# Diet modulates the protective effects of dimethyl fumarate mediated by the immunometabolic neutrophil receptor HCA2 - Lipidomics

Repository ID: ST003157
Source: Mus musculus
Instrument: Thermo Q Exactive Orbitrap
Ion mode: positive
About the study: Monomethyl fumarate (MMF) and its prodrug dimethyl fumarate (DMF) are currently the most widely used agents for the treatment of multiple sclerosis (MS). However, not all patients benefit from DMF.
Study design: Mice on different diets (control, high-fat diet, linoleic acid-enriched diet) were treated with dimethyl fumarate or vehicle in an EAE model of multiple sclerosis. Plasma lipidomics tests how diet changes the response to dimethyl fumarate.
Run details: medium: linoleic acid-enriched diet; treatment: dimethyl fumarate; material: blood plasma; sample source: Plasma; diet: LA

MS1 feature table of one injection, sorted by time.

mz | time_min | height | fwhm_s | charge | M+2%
1058.433 | 5.32 | 1.9e5 | 23 | - | -
932.357 | 5.32 | 1.9e5 | 32 | - | -
1047.678 | 5.32 | 1.8e5 | 34 | - | -
1068.938 | 5.32 | 1.8e5 | 36 | 2 | -
564.438 | 5.35 | 1.8e6 | 13 | 1 | 6
566.417 | 5.35 | 1.2e6 | 11 | 1 | -
980.130 | 5.35 | 5.7e5 | 50 | - | -
1035.918 | 5.35 | 3.9e5 | 41 | 2 | -
693.385 | 5.35 | 3.1e5 | 8 | - | -
586.420 | 5.35 | 2.9e5 | 11 | - | -
877.073 | 5.35 | 2.8e5 | 59 | - | -
1058.183 | 5.35 | 2.6e5 | 34 | - | -
685.489 | 5.35 | 2.3e5 | 8 | - | -
538.422 | 5.39 | 4.3e6 | 13 | 1 | 6
663.506 | 5.39 | 8.2e5 | 11 | 1 | -
560.404 | 5.39 | 6.7e5 | 13 | 1 | -
1047.176 | 5.39 | 3.1e5 | 38 | - | -
1025.667 | 5.39 | 2.5e5 | 40 | - | -
1002.899 | 5.43 | 5.7e5 | 39 | 2 | -
979.879 | 5.43 | 4.6e5 | 40 | - | -
1036.170 | 5.43 | 4.1e5 | 39 | 2 | -
424.320 | 5.43 | 2.3e5 | 7 | - | -
980.887 | 5.45 | 7.2e5 | 34 | 1 | -
980.634 | 5.45 | 6.0e5 | 52 | - | -
991.640 | 5.45 | 5.9e5 | 43 | 2 | -
1013.906 | 5.45 | 5.3e5 | 40 | 2 | -
1025.163 | 5.45 | 4.8e5 | 37 | - | -
1024.912 | 5.45 | 4.5e5 | 38 | 2 | -
990.885 | 5.45 | 4.1e5 | 55 | - | -
1001.892 | 5.45 | 4.1e5 | 45 | - | -
968.620 | 5.45 | 2.8e5 | 64 | 2 | -
902.833 | 5.45 | 2.7e5 | 40 | 2 | -
772.614 | 5.45 | 2.1e5 | 6 | - | -
810.782 | 5.45 | 2.0e5 | 28 | - | -
832.545 | 5.45 | 2.0e5 | 49 | - | -
451.339 | 5.47 | 8.3e5 | 7 | 1 | -
991.893 | 5.47 | 6.3e5 | 47 | 2 | -
1003.151 | 5.47 | 6.1e5 | 32 | - | -
958.117 | 5.47 | 5.4e5 | 49 | - | -
968.872 | 5.47 | 5.0e5 | 50 | - | -
947.110 | 5.47 | 4.7e5 | 58 | - | -
958.368 | 5.47 | 4.6e5 | 52 | - | -
1013.654 | 5.47 | 4.6e5 | 46 | 2 | -
936.355 | 5.47 | 4.2e5 | 52 | - | -
924.846 | 5.47 | 3.8e5 | 55 | - | -
913.840 | 5.47 | 3.2e5 | 48 | - | -
1045.676 | 5.47 | 2.9e5 | 45 | - | -
866.068 | 5.47 | 2.4e5 | 59 | - | -
832.794 | 5.47 | 2.1e5 | 46 | - | -
843.801 | 5.47 | 2.0e5 | 56 | - | -
510.451 | 5.50 | 4.6e5 | 11 | 1 | -
496.375 | 5.50 | 1.9e5 | 7 | - | -
684.502 | 5.53 | 8.3e5 | 9 | 1 | -
970.132 | 5.53 | 6.9e5 | 43 | 1 | -
776.232 | 5.53 | 3.0e5 | 8 | 1 | -
935.601 | 5.53 | 3.0e5 | 60 | 2 | -
790.559 | 5.53 | 2.4e5 | 8 | - | -
662.520 | 5.53 | 2.1e5 | 8 | - | -
552.196 | 5.53 | 2.1e5 | 6 | - | -
821.788 | 5.53 | 2.1e5 | 43 | - | -
992.898 | 5.53 | 2.1e5 | 28 | - | -
915.600 | 5.53 | 2.0e5 | 41 | - | -
728.588 | 5.53 | 1.8e5 | 8 | - | -
958.873 | 5.55 | 7.6e5 | 37 | 2 | -
969.880 | 5.55 | 7.0e5 | 41 | 2 | -
925.854 | 5.55 | 6.0e5 | 43 | 1 | -
925.602 | 5.55 | 4.8e5 | 45 | - | -
957.866 | 5.55 | 4.7e5 | 56 | - | -
970.634 | 5.55 | 3.7e5 | 42 | - | -
484.435 | 5.55 | 2.4e5 | 8 | - | -
1030.671 | 5.55 | 2.1e5 | 23 | 3 | -
1233.731 | 5.57 | 9.8e5 | 11 | 1 | 26
981.138 | 5.57 | 7.7e5 | 40 | - | -
816.575 | 5.57 | 7.5e5 | 16 | - | -
947.615 | 5.57 | 5.9e5 | 53 | 2 | -
981.389 | 5.57 | 5.4e5 | 37 | - | -
1255.713 | 5.57 | 4.8e5 | 11 | 1 | -
937.364 | 5.57 | 4.8e5 | 39 | - | -
981.640 | 5.57 | 3.8e5 | 36 | - | -
822.041 | 5.57 | 3.6e5 | 59 | - | -
1016.330 | 5.57 | 3.2e5 | 37 | - | -
892.078 | 5.57 | 2.8e5 | 34 | 2 | -
818.587 | 5.57 | 2.4e5 | 36 | - | -
799.776 | 5.57 | 2.1e5 | 34 | - | -
592.460 | 5.57 | 2.0e5 | 7 | - | -
915.350 | 5.61 | 2.9e5 | 40 | - | -
859.060 | 5.61 | 1.9e5 | 19 | - | -
959.125 | 5.64 | 8.0e5 | 39 | - | -
767.511 | 5.64 | 2.2e5 | 14 | - | -
624.447 | 5.67 | 1.1e6 | 11 | - | -
957.624 | 5.67 | 5.4e5 | 42 | - | -
441.297 | 5.67 | 5.3e5 | 24 | 1 | -
946.859 | 5.67 | 4.8e5 | 52 | - | -
809.516 | 5.67 | 3.9e5 | 8 | - | -
903.085 | 5.67 | 3.5e5 | 51 | 2 | -
871.074 | 5.67 | 3.3e5 | 27 | - | -
937.615 | 5.67 | 3.3e5 | 40 | - | -
1214.119 | 5.67 | 2.5e5 | 33 | 3 | -
1001.320 | 5.67 | 2.4e5 | 38 | 3 | -
963.628 | 5.67 | 2.3e5 | 30 | - | -
840.575 | 5.67 | 2.3e5 | 12 | - | -
1228.796 | 5.67 | 2.3e5 | 30 | - | -
1243.135 | 5.67 | 2.2e5 | 32 | - | -
959.878 | 5.67 | 2.1e5 | 32 | - | -
943.362 | 5.67 | 1.8e5 | 45 | - | -
774.564 | 5.70 | 1.1e6 | 11 | 1 | -
947.867 | 5.70 | 8.5e5 | 39 | 2 | -
737.482 | 5.70 | 7.9e5 | 12 | 1 | -
796.548 | 5.70 | 6.6e5 | 17 | 1 | -
781.579 | 5.70 | 5.8e5 | 9 | - | -
903.842 | 5.70 | 5.7e5 | 39 | 2 | -
782.571 | 5.70 | 5.6e5 | 12 | - | -
925.349 | 5.70 | 5.3e5 | 47 | 1 | -
926.106 | 5.70 | 5.2e5 | 41 | - | -
935.853 | 5.70 | 4.9e5 | 50 | - | -
914.343 | 5.70 | 4.4e5 | 50 | 2 | -
833.048 | 5.70 | 4.3e5 | 53 | 2 | -
921.599 | 5.70 | 4.1e5 | 19 | - | -
778.015 | 5.70 | 4.0e5 | 51 | - | -
838.558 | 5.70 | 3.5e5 | 24 | - | -
1213.785 | 5.70 | 3.4e5 | 25 | - | -
986.645 | 5.70 | 3.4e5 | 32 | 3 | -
892.330 | 5.70 | 2.9e5 | 48 | 2 | -
1229.130 | 5.70 | 2.2e5 | 24 | - | -
1198.101 | 5.70 | 2.1e5 | 41 | - | -
694.502 | 5.70 | 2.0e5 | 22 | - | -
760.516 | 5.75 | 8.2e6 | 13 | 1 | 16
480.278 | 5.75 | 7.9e6 | 10 | 1 | -
738.534 | 5.75 | 4.9e6 | 10 | 1 | 13
498.288 | 5.75 | 4.7e6 | 10 | 1 | -
1477.064 | 5.75 | 2.5e6 | 8 | - | -
1498.046 | 5.75 | 2.3e6 | 8 | 1 | -
462.267 | 5.75 | 2.2e6 | 10 | 1 | -
610.421 | 5.75 | 1.9e6 | 10 | - | -
1542.007 | 5.75 | 1.7e6 | 8 | - | -
776.579 | 5.75 | 1.5e6 | 13 | - | -
780.554 | 5.75 | 1.1e6 | 10 | - | -
750.508 | 5.75 | 9.2e5 | 10 | - | -
936.861 | 5.75 | 8.3e5 | 35 | - | -
988.654 | 5.75 | 7.4e5 | 10 | - | -
855.312 | 5.75 | 6.9e5 | 44 | 2 | -
789.524 | 5.75 | 6.9e5 | 41 | - | -
820.549 | 5.75 | 6.6e5 | 10 | 1 | -
915.100 | 5.75 | 6.5e5 | 32 | - | -
789.273 | 5.75 | 6.0e5 | 43 | 2 | -
720.523 | 5.75 | 5.8e5 | 8 | - | -
893.087 | 5.75 | 5.6e5 | 28 | - | -
823.571 | 5.75 | 5.1e5 | 10 | - | -
914.091 | 5.75 | 4.9e5 | 55 | - | -
925.098 | 5.75 | 4.8e5 | 50 | - | -
881.072 | 5.75 | 4.8e5 | 25 | 2 | -
899.338 | 5.75 | 4.7e5 | 13 | - | -
840.456 | 5.75 | 4.3e5 | 11 | - | -
772.549 | 5.75 | 4.0e5 | 31 | - | -
855.061 | 5.75 | 3.9e5 | 43 | 2 | -
866.822 | 5.75 | 3.9e5 | 50 | 2 | -
898.582 | 5.75 | 3.5e5 | 22 | 2 | -
888.584 | 5.75 | 3.4e5 | 48 | 2 | -
1213.449 | 5.75 | 3.3e5 | 30 | 1 | -
1015.995 | 5.75 | 3.2e5 | 28 | - | -
859.563 | 5.75 | 3.1e5 | 17 | 2 | -
772.491 | 5.75 | 3.0e5 | 13 | - | -
910.596 | 5.75 | 3.0e5 | 50 | - | -
818.536 | 5.75 | 2.9e5 | 22 | - | -
1081.707 | 5.75 | 2.9e5 | 32 | - | -
893.584 | 5.75 | 2.8e5 | 20 | - | -
1197.764 | 5.75 | 2.8e5 | 17 | 1 | -
1212.444 | 5.75 | 2.7e5 | 9 | - | -
767.762 | 5.75 | 2.6e5 | 51 | - | -
1066.023 | 5.75 | 2.4e5 | 23 | - | -
577.444 | 5.75 | 2.4e5 | 12 | - | -
842.590 | 5.75 | 2.4e5 | 20 | - | -
1169.423 | 5.75 | 2.4e5 | 47 | 3 | -
870.066 | 5.75 | 2.3e5 | 42 | - | -
1183.761 | 5.75 | 2.3e5 | 55 | 3 | -
1228.127 | 5.75 | 2.0e5 | 25 | 3 | -
1007.656 | 5.75 | 1.9e5 | 63 | - | -
1095.040 | 5.75 | 1.8e5 | 27 | 3 | -
848.554 | 5.75 | 1.8e5 | 62 | 2 | -
782.497 | 5.79 | 6.8e6 | 13 | 1 | 12
850.485 | 5.79 | 2.1e6 | 13 | 1 | 14
918.472 | 5.79 | 1.2e6 | 13 | 1 | -
844.557 | 5.79 | 7.2e5 | 43 | 2 | -
942.953 | 5.79 | 6.3e5 | 27 | - | -
844.306 | 5.79 | 6.0e5 | 47 | 2 | -
888.333 | 5.79 | 4.6e5 | 22 | 2 | -
870.570 | 5.79 | 4.5e5 | 36 | - | -
986.459 | 5.79 | 3.6e5 | 11 | - | -
1199.110 | 5.79 | 3.5e5 | 22 | - | -
767.008 | 5.79 | 3.4e5 | 22 | - | -
877.325 | 5.79 | 3.4e5 | 53 | 2 | -
827.527 | 5.79 | 3.1e5 | 13 | - | -
886.562 | 5.79 | 3.0e5 | 16 | - | -
1154.076 | 5.79 | 2.9e5 | 17 | - | -
1168.750 | 5.79 | 2.7e5 | 28 | - | -
1075.369 | 5.79 | 2.6e5 | 36 | 3 | -
971.970 | 5.79 | 2.6e5 | 33 | 3 | -
1199.444 | 5.79 | 2.5e5 | 36 | - | -
908.572 | 5.79 | 2.3e5 | 22 | - | -
932.489 | 5.79 | 2.1e5 | 11 | - | -
1076.709 | 5.79 | 2.0e5 | 29 | - | -
606.449 | 5.84 | 6.8e6 | 14 | 1 | 8
697.658 | 5.84 | 4.4e6 | 8 | 1 | -
321.315 | 5.84 | 3.0e6 | 8 | - | -
628.431 | 5.84 | 1.2e6 | 16 | 1 | -
866.569 | 5.84 | 5.0e5 | 51 | 2 | -
926.608 | 5.84 | 4.4e5 | 30 | - | -
1060.694 | 5.84 | 4.1e5 | 34 | - | -
844.055 | 5.84 | 3.7e5 | 49 | - | -
881.324 | 5.84 | 3.2e5 | 26 | 2 | -
921.352 | 5.84 | 3.2e5 | 28 | - | -
1066.695 | 5.84 | 3.1e5 | 37 | - | -
834.558 | 5.84 | 3.0e5 | 23 | - | -
1052.357 | 5.84 | 2.9e5 | 23 | - | -
898.927 | 5.84 | 2.6e5 | 32 | - | -
1126.067 | 5.84 | 2.5e5 | 30 | - | -
756.756 | 5.84 | 2.5e5 | 43 | - | -
1091.047 | 5.84 | 2.3e5 | 21 | - | -
1125.061 | 5.84 | 2.3e5 | 40 | 3 | -
910.847 | 5.84 | 2.2e5 | 45 | - | -
826.542 | 5.84 | 2.2e5 | 27 | - | -
891.826 | 5.84 | 2.1e5 | 63 | - | -
1022.669 | 5.84 | 2.1e5 | 57 | - | -
673.528 | 5.88 | 1.0e7 | 14 | 1 | 8
695.509 | 5.88 | 2.7e6 | 17 | 1 | 9
1344.763 | 5.88 | 1.8e6 | 11 | 1 | -
1366.745 | 5.88 | 1.0e6 | 11 | 1 | -
866.319 | 5.88 | 5.2e5 | 42 | 1 | -
811.035 | 5.88 | 5.1e5 | 49 | 2 | -
811.788 | 5.88 | 4.0e5 | 37 | 2 | -
957.294 | 5.88 | 2.9e5 | 33 | - | -
927.944 | 5.88 | 2.9e5 | 27 | 3 | -
1140.072 | 5.88 | 2.8e5 | 30 | 3 | -
309.278 | 5.88 | 2.6e5 | 80 | - | -
859.310 | 5.88 | 2.0e5 | 11 | 2 | -
1096.047 | 5.88 | 1.9e5 | 51 | 3 | -
837.550 | 5.88 | 1.9e5 | 51 | - | -
1037.010 | 5.88 | 1.9e5 | 40 | - | -
990.668 | 5.93 | 6.7e5 | 8 | - | -
822.541 | 5.93 | 6.0e5 | 16 | 2 | -
877.575 | 5.93 | 3.5e5 | 55 | 2 | -
756.002 | 5.93 | 2.5e5 | 62 | - | -
676.491 | 5.98 | 3.7e6 | 15 | 1 | 9
602.415 | 5.98 | 1.8e6 | 15 | 1 | -
816.574 | 5.98 | 7.4e5 | 12 | 1 | -
800.280 | 5.98 | 6.9e5 | 44 | 2 | -
698.473 | 5.98 | 5.4e5 | 12 | 1 | -
1061.028 | 5.98 | 4.4e5 | 35 | 3 | -
913.595 | 5.98 | 3.8e5 | 63 | - | -
1047.022 | 5.98 | 3.8e5 | 29 | - | -
1037.681 | 5.98 | 2.5e5 | 23 | - | -
597.412 | 5.98 | 1.9e5 | 11 | - | -
726.506 | 6.02 | 4.9e6 | 11 | 1 | 11
1031.678 | 6.02 | 8.6e5 | 41 | 3 | -
822.293 | 6.02 | 8.1e5 | 28 | 2 | -
748.488 | 6.02 | 7.3e5 | 9 | 1 | -
833.299 | 6.02 | 6.9e5 | 49 | 2 | -
811.286 | 6.02 | 6.0e5 | 36 | 1 | -
1046.687 | 6.02 | 5.6e5 | 34 | - | -
778.266 | 6.02 | 5.3e5 | 45 | 1 | -
666.493 | 6.02 | 5.2e5 | 10 | 1 | -
801.033 | 6.02 | 3.6e5 | 31 | - | -
789.022 | 6.02 | 3.3e5 | 60 | - | -
834.054 | 6.02 | 3.3e5 | 36 | - | -
1215.721 | 6.02 | 3.2e5 | 8 | 1 | -
1370.779 | 6.02 | 2.7e5 | 12 | 1 | -
1008.331 | 6.02 | 2.5e5 | 37 | 3 | -
884.252 | 6.02 | 2.2e5 | 17 | - | -
993.991 | 6.02 | 2.1e5 | 31 | - | -
1052.020 | 6.02 | 2.0e5 | 36 | - | -
1023.341 | 6.02 | 1.9e5 | 20 | - | -
665.496 | 6.05 | 5.0e5 | 31 | - | -
604.460 | 6.05 | 4.0e5 | 12 | 1 | -
756.505 | 6.08 | 2.7e5 | 53 | - | -
582.366 | 6.08 | 2.1e5 | 11 | - | -
1062.706 | 6.08 | 2.0e5 | 16 | - | -
744.996 | 6.08 | 1.9e5 | 38 | - | -
648.424 | 6.08 | 1.8e5 | 9 | - | -
780.553 | 6.11 | 1.4e6 | 13 | 1 | -
1001.993 | 6.11 | 7.4e5 | 45 | 3 | -
562.450 | 6.11 | 7.2e5 | 9 | 1 | -
1016.668 | 6.11 | 6.8e5 | 34 | 3 | -
1031.343 | 6.11 | 5.8e5 | 50 | 1 | -
1032.684 | 6.11 | 4.8e5 | 32 | 1 | -
778.517 | 6.11 | 4.4e5 | 36 | 2 | -
756.254 | 6.11 | 4.2e5 | 34 | - | -
800.028 | 6.11 | 4.2e5 | 56 | 2 | -
606.414 | 6.11 | 3.9e5 | 9 | - | -
1046.018 | 6.11 | 3.9e5 | 53 | 3 | -
592.460 | 6.11 | 3.7e5 | 9 | - | -
767.260 | 6.11 | 3.6e5 | 45 | - | -
1047.359 | 6.11 | 3.4e5 | 36 | 3 | -
801.287 | 6.11 | 3.3e5 | 22 | - | -
790.280 | 6.11 | 2.9e5 | 23 | - | -
475.297 | 6.11 | 2.8e5 | 7 | - | -
790.027 | 6.11 | 2.7e5 | 25 | 2 | -
1007.995 | 6.11 | 2.5e5 | 29 | 1 | -
745.247 | 6.11 | 2.2e5 | 54 | - | -
584.431 | 6.11 | 2.2e5 | 9 | - | -
987.317 | 6.15 | 8.0e5 | 54 | 3 | -
1033.020 | 6.15 | 4.1e5 | 25 | - | -
963.971 | 6.15 | 1.8e5 | 40 | 3 | -
649.528 | 6.17 | 2.4e6 | 13 | 1 | 9
671.510 | 6.17 | 9.2e5 | 13 | 1 | -
1019.016 | 6.17 | 2.3e5 | 21 | - | -
1037.345 | 6.17 | 2.0e5 | 30 | - | -
702.507 | 6.20 | 9.6e6 | 12 | 1 | 11
957.967 | 6.20 | 7.2e5 | 57 | 1 | -
1003.333 | 6.20 | 5.3e5 | 31 | 3 | -
1018.681 | 6.20 | 3.9e5 | 26 | - | -
792.476 | 6.20 | 3.3e5 | 12 | 1 | -
468.383 | 6.20 | 1.9e5 | 7 | - | -
768.014 | 6.20 | 1.8e5 | 39 | - | -
724.489 | 6.23 | 1.3e6 | 14 | 1 | -
1018.345 | 6.23 | 4.7e5 | 26 | 1 | -
661.528 | 6.26 | 4.4e6 | 13 | 1 | 9
683.510 | 6.26 | 1.5e6 | 13 | 1 | 8
693.554 | 6.26 | 9.5e5 | 13 | 1 | -
776.578 | 6.26 | 5.2e5 | 13 | 1 | -
715.536 | 6.26 | 3.3e5 | 13 | 1 | -
964.641 | 6.26 | 2.2e5 | 29 | 1 | -
934.957 | 6.26 | 2.2e5 | 33 | - | -
949.296 | 6.26 | 2.0e5 | 35 | 3 | -
751.497 | 6.26 | 1.9e5 | 9 | - | -
774.564 | 6.30 | 1.0e6 | 22 | 1 | -
606.476 | 6.30 | 9.0e5 | 11 | 1 | -
972.642 | 6.30 | 8.4e5 | 58 | 3 | -
988.995 | 6.30 | 5.6e5 | 24 | 1 | -
989.330 | 6.30 | 3.9e5 | 24 | 1 | -
650.440 | 6.30 | 3.5e5 | 11 | 1 | -
588.465 | 6.30 | 3.3e5 | 11 | 1 | -
628.458 | 6.30 | 3.2e5 | 11 | 1 | -
806.571 | 6.30 | 2.9e5 | 14 | 1 | -
958.302 | 6.32 | 1.1e6 | 39 | 3 | -
973.646 | 6.32 | 6.5e5 | 38 | 3 | -
699.544 | 6.32 | 3.6e5 | 17 | 1 | -
796.514 | 6.32 | 3.4e5 | 7 | 1 | 31
769.576 | 6.32 | 3.2e5 | 9 | 1 | -
989.666 | 6.32 | 2.7e5 | 24 | - | -
774.532 | 6.32 | 2.0e5 | 7 | - | -
935.291 | 6.32 | 1.8e5 | 33 | - | -
959.980 | 6.35 | 3.8e5 | 22 | - | -
428.388 | 6.35 | 3.3e5 | 9 | 1 | -
446.399 | 6.35 | 2.6e5 | 9 | - | -
960.315 | 6.35 | 2.3e5 | 22 | - | -
745.498 | 6.35 | 2.2e5 | 34 | 2 | -
776.864 | 6.35 | 2.0e5 | 18 | - | -
706.546 | 6.39 | 8.5e5 | 11 | 1 | 12
943.292 | 6.39 | 7.2e5 | 53 | 3 | -
928.616 | 6.39 | 6.9e5 | 51 | 3 | -
526.483 | 6.39 | 5.9e5 | 9 | 1 | -
1558.846 | 6.39 | 4.3e5 | 10 | 1 | 41
852.554 | 6.39 | 4.2e5 | 15 | 1 | 34
664.491 | 6.39 | 4.2e5 | 15 | - | -
1536.864 | 6.39 | 3.9e5 | 10 | 1 | 49
914.945 | 6.39 | 3.7e5 | 40 | - | -
544.494 | 6.39 | 3.3e5 | 8 | - | -
850.253 | 6.39 | 3.1e5 | 10 | 1 | 67
597.412 | 6.39 | 2.7e5 | 11 | 1 | -
1553.890 | 6.39 | 2.6e5 | 10 | 1 | -
521.456 | 6.39 | 2.2e5 | 13 | - | -
1580.829 | 6.39 | 2.1e5 | 8 | 1 | -
934.620 | 6.39 | 2.0e5 | 41 | - | -
1138.757 | 6.41 | 6.9e5 | 8 | 1 | 32
686.183 | 6.41 | 6.6e5 | 10 | 1 | 44
1159.685 | 6.41 | 4.9e5 | 8 | 1 | 32
1358.781 | 6.41 | 4.5e5 | 9 | 1 | 37
1143.711 | 6.41 | 4.0e5 | 9 | 1 | 36
1380.762 | 6.41 | 2.8e5 | 9 | 1 | -
691.539 | 6.45 | 3.1e6 | 11 | 1 | -
713.521 | 6.45 | 9.2e5 | 11 | 1 | -
579.459 | 6.45 | 7.1e5 | 13 | 1 | -
913.941 | 6.45 | 6.0e5 | 60 | 3 | -
959.644 | 6.45 | 5.0e5 | 26 | - | -
899.265 | 6.45 | 4.5e5 | 69 | 3 | -
601.442 | 6.45 | 3.9e5 | 27 | 1 | -
557.478 | 6.45 | 2.0e5 | 11 | - | -
752.523 | 6.49 | 1.6e6 | 13 | 1 | -
856.513 | 6.49 | 8.9e5 | 11 | 1 | 16
571.472 | 6.49 | 5.2e5 | 9 | 1 | -
929.620 | 6.49 | 5.2e5 | 39 | 1 | -
884.590 | 6.49 | 5.1e5 | 41 | 3 | -
847.690 | 6.49 | 4.2e5 | 11 | 1 | -
687.544 | 6.49 | 4.1e5 | 19 | 1 | -
618.476 | 6.49 | 4.1e5 | 13 | 1 | -
626.216 | 6.49 | 4.1e5 | 7 | 1 | 36
915.282 | 6.49 | 3.8e5 | 30 | 1 | -
929.957 | 6.49 | 3.7e5 | 32 | 3 | -
915.619 | 6.49 | 3.0e5 | 24 | 1 | -
774.506 | 6.49 | 2.7e5 | 13 | 1 | -
620.464 | 6.49 | 2.6e5 | 13 | 1 | -
747.179 | 6.49 | 2.4e5 | 15 | 3 | -
853.485 | 6.49 | 2.4e5 | 9 | - | -
848.528 | 6.49 | 2.3e5 | 9 | - | -
878.495 | 6.49 | 2.1e5 | 9 | - | -
732.504 | 6.49 | 1.9e5 | 18 | - | -
875.467 | 6.49 | 1.9e5 | 9 | - | -
576.466 | 6.51 | 3.7e6 | 9 | 1 | 6
620.430 | 6.51 | 1.9e6 | 10 | 1 | 6
598.448 | 6.51 | 1.3e6 | 10 | 1 | -
